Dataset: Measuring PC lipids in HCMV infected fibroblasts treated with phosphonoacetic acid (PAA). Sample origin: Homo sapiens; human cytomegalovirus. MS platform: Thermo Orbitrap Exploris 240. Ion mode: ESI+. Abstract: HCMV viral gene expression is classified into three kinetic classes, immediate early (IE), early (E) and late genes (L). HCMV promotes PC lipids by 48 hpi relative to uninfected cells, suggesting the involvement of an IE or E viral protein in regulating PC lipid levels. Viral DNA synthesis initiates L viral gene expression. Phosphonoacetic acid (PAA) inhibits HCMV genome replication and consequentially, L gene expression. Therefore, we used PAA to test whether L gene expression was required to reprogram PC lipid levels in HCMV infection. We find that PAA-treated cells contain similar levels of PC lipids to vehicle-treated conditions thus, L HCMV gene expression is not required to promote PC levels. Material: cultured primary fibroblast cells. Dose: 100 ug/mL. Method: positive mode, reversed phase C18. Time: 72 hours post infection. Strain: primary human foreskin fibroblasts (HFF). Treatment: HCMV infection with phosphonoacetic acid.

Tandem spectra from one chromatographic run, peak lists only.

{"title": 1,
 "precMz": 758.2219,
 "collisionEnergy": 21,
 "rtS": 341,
 "ms2": {"758.221": 100, "299.062": 37, "355.070": 18, "281.051": 17, "184.073": 17, "415.036": 16, "359.028": 15, "429.088": 11, "503.106": 10, "149.045": 10, "341.017": 9, "239.095": 7, "225.043": 7, "221.084": 6, "413.267": 5, "295.103": 4, "415.271": 3, "468.822": 3, "131.135": 3, "187.799": 3, "257.923": 3, "694.930": 3, "167.055": 3, "485.501": 3, "189.190": 3}}

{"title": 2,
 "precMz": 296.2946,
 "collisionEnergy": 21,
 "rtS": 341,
 "ms2": {"296.295": 100, "207.186": 83, "125.107": 39, "208.189": 3}}

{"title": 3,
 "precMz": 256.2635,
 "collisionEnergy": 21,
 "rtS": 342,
 "ms2": {"256.263": 100, "194.009": 2}}

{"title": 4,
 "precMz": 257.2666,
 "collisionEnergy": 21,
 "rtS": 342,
 "ms2": {"257.267": 100, "203.085": 3, "195.012": 1, "231.033": 1, "142.123": 1, "231.049": 1}}

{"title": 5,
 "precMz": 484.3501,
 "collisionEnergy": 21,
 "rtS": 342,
 "ms2": {"484.350": 100, "428.287": 82, "156.187": 42, "138.021": 39, "279.883": 38, "83.929": 36, "129.146": 35, "277.768": 34, "304.913": 33}}

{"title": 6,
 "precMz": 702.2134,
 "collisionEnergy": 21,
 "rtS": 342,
 "ms2": {"355.069": 100, "371.101": 64, "702.213": 53, "445.120": 46, "429.088": 44, "223.064": 36, "359.027": 28, "341.017": 21, "299.062": 17, "297.083": 16, "281.050": 14, "667.177": 13, "285.009": 9, "184.074": 8, "420.081": 7, "74.103": 6, "81.023": 6, "455.894": 6, "204.005": 6, "637.832": 6, "390.392": 6, "76.110": 5}}

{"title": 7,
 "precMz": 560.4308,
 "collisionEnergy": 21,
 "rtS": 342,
 "ms2": {"158.964": 100, "170.154": 57, "344.891": 28, "148.080": 27, "100.989": 26, "121.110": 24, "316.062": 21, "77.970": 21, "115.861": 20}}

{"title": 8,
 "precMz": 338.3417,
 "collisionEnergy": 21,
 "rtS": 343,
 "ms2": {"338.341": 100, "256.263": 8}}

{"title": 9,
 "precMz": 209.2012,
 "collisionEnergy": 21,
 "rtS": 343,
 "ms2": {"209.201": 100, "149.023": 26, "167.034": 4, "203.086": 2}}

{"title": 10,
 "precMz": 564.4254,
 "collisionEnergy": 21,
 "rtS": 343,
 "ms2": {"202.066": 100, "217.901": 64, "232.955": 60, "276.301": 59, "432.151": 59, "502.967": 59, "317.951": 57, "79.072": 56}}

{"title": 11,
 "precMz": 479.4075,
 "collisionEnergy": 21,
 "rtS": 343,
 "ms2": {"88.112": 100, "89.115": 16, "71.086": 7}}

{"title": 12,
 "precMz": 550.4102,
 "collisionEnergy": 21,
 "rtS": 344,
 "ms2": {"414.268": 100, "512.747": 82, "221.961": 74, "117.015": 71, "298.108": 70, "89.918": 66, "88.112": 66}}

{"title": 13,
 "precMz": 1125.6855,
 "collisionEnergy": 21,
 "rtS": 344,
 "ms2": {"264.269": 100, "492.477": 91, "672.538": 55, "1125.685": 47, "487.684": 37, "816.584": 35, "481.233": 33, "823.422": 33, "194.168": 33, "535.632": 32, "259.274": 30, "130.963": 28}}

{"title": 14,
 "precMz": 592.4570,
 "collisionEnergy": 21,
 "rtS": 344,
 "ms2": {"435.526": 100, "72.894": 98, "439.331": 94, "69.939": 90, "404.323": 89}}

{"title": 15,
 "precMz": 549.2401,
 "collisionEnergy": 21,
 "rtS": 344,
 "ms2": {"413.266": 100, "294.304": 27, "187.205": 26, "300.287": 23}}

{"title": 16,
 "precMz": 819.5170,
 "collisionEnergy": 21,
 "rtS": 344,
 "ms2": {"413.267": 100, "184.074": 35, "436.247": 27, "329.059": 26, "132.955": 24, "239.210": 23, "321.734": 23, "199.172": 22, "193.781": 22, "206.806": 21}}

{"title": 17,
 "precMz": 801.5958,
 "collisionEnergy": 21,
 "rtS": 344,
 "ms2": {"413.267": 100, "411.249": 40, "129.088": 31, "389.140": 31, "211.857": 29, "727.637": 28, "356.890": 28, "484.867": 27, "481.144": 24, "712.261": 24, "375.832": 23}}

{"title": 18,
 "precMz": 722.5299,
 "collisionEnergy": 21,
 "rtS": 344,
 "ms2": {"184.073": 100, "722.533": 85}}

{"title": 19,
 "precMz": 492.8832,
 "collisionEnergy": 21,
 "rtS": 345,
 "ms2": {"102.128": 100, "103.131": 5}}

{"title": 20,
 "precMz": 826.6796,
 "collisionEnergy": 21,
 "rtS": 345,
 "ms2": {"542.398": 100, "413.265": 61, "184.073": 55, "117.091": 43, "256.896": 43, "322.859": 42, "461.797": 40, "541.396": 38, "169.017": 38, "122.012": 37, "712.707": 35}}

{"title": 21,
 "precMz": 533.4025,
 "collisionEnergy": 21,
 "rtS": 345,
 "ms2": {"413.267": 100, "142.123": 61, "369.821": 26, "143.126": 24, "190.981": 24, "375.700": 23, "121.901": 22, "337.709": 22}}

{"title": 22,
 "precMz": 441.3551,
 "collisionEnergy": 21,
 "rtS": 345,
 "ms2": {"441.355": 100}}

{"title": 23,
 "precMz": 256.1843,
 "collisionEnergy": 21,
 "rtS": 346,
 "ms2": {"256.184": 100, "194.009": 6, "88.076": 2}}

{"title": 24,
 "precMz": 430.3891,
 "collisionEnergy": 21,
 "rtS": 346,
 "ms2": {"60.081": 100, "158.964": 78, "430.391": 44, "360.027": 15, "64.977": 12, "73.995": 11, "344.921": 10, "160.165": 9, "265.791": 8, "184.239": 8, "160.095": 8}}

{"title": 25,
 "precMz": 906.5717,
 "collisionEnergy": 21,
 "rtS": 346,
 "ms2": {"906.571": 100, "443.170": 52, "609.233": 34, "555.296": 16, "499.233": 12, "563.226": 12, "591.219": 11, "355.069": 8, "219.174": 6, "611.357": 6, "299.061": 4, "429.090": 3, "703.343": 3, "731.419": 3, "737.141": 3, "413.265": 3, "132.173": 3, "356.070": 3, "295.118": 3, "152.140": 2, "212.847": 2, "787.319": 2, "742.242": 2, "197.169": 2}}

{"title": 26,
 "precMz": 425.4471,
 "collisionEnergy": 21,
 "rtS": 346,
 "ms2": {"158.964": 100, "369.278": 28, "88.093": 26, "138.005": 22, "99.890": 21, "86.095": 21}}

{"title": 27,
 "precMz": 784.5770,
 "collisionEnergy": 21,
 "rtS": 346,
 "ms2": {"394.347": 100, "393.297": 73, "394.301": 64, "184.074": 35, "414.270": 33, "413.264": 29, "385.110": 15, "560.022": 13, "670.955": 13, "209.955": 13, "111.045": 13, "139.817": 12, "683.479": 12, "155.804": 10}}

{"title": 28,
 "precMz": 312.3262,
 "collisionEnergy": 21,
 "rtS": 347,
 "ms2": {"312.326": 100, "107.967": 1, "177.832": 1, "64.969": 1}}

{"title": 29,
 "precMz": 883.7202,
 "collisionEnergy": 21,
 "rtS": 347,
 "ms2": {"599.435": 100, "883.712": 51, "117.091": 48, "175.133": 40, "866.691": 31, "413.268": 23, "233.175": 18, "576.103": 12, "657.702": 11, "116.982": 10, "578.386": 10}}

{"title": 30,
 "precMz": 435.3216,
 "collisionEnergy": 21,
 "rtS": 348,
 "ms2": {"435.325": 100, "69.930": 30, "280.710": 28, "193.808": 27, "97.859": 27, "410.888": 26, "130.059": 26, "173.925": 25, "387.070": 25, "322.126": 23}}

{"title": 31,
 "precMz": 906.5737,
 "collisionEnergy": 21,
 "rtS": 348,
 "ms2": {"443.170": 100, "444.173": 81, "610.235": 59, "609.230": 54, "556.299": 27, "499.233": 26, "592.227": 22, "564.231": 20, "500.236": 19, "555.295": 17, "205.122": 17, "591.219": 17, "659.822": 16, "355.069": 15, "135.146": 15, "206.125": 14, "285.846": 13, "265.303": 12, "219.174": 12, "151.903": 11}}

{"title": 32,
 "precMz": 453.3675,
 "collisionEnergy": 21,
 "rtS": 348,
 "ms2": {"60.081": 100, "61.084": 22, "453.364": 18, "428.358": 15, "231.809": 15, "67.993": 14, "90.941": 12}}

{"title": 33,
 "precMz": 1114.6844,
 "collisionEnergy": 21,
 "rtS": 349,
 "ms2": {"1114.682": 100, "237.112": 52, "293.174": 49, "1097.650": 27, "819.462": 16, "184.159": 10, "985.537": 9, "945.910": 9, "421.231": 8, "124.010": 8}}

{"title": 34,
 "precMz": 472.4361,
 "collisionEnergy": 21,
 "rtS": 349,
 "ms2": {"102.128": 100, "414.269": 34, "80.948": 19, "413.265": 17, "287.878": 14, "265.287": 13, "202.975": 13, "249.994": 12, "209.089": 12, "94.004": 12}}

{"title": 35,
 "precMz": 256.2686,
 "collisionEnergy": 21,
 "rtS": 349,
 "ms2": {"194.009": 100, "88.076": 24}}

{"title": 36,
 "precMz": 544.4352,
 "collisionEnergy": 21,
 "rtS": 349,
 "ms2": {"414.271": 100, "242.127": 61, "111.394": 60, "135.489": 54, "103.238": 48}}

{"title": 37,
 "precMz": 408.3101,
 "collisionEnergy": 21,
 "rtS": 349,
 "ms2": {"158.964": 100, "222.003": 75, "366.206": 71, "371.703": 66, "125.876": 65}}

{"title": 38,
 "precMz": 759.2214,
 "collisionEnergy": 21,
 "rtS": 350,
 "ms2": {"759.222": 100, "184.073": 35, "299.061": 18, "300.062": 12, "281.051": 12, "359.029": 11, "416.037": 10, "504.108": 8, "355.070": 8, "282.051": 7, "430.089": 6, "360.029": 6, "415.036": 6, "429.088": 6, "149.045": 5, "307.929": 5, "221.084": 4, "167.056": 4, "292.299": 4, "151.168": 4, "503.108": 4, "91.112": 4, "257.269": 3, "129.055": 3, "187.194": 3}}

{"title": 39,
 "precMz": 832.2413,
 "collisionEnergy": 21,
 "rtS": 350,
 "ms2": {"832.240": 100, "355.070": 47, "184.074": 18, "299.062": 17, "221.085": 15, "413.266": 11, "281.051": 10, "415.035": 9, "362.193": 7, "441.296": 7, "569.321": 7, "359.029": 7, "149.045": 7, "173.958": 6, "285.011": 6, "429.087": 6}}

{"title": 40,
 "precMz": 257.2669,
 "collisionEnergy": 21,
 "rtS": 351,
 "ms2": {"257.267": 100, "195.013": 1, "88.076": 1, "169.091": 1, "133.146": 1, "51.963": 1, "250.217": 1}}
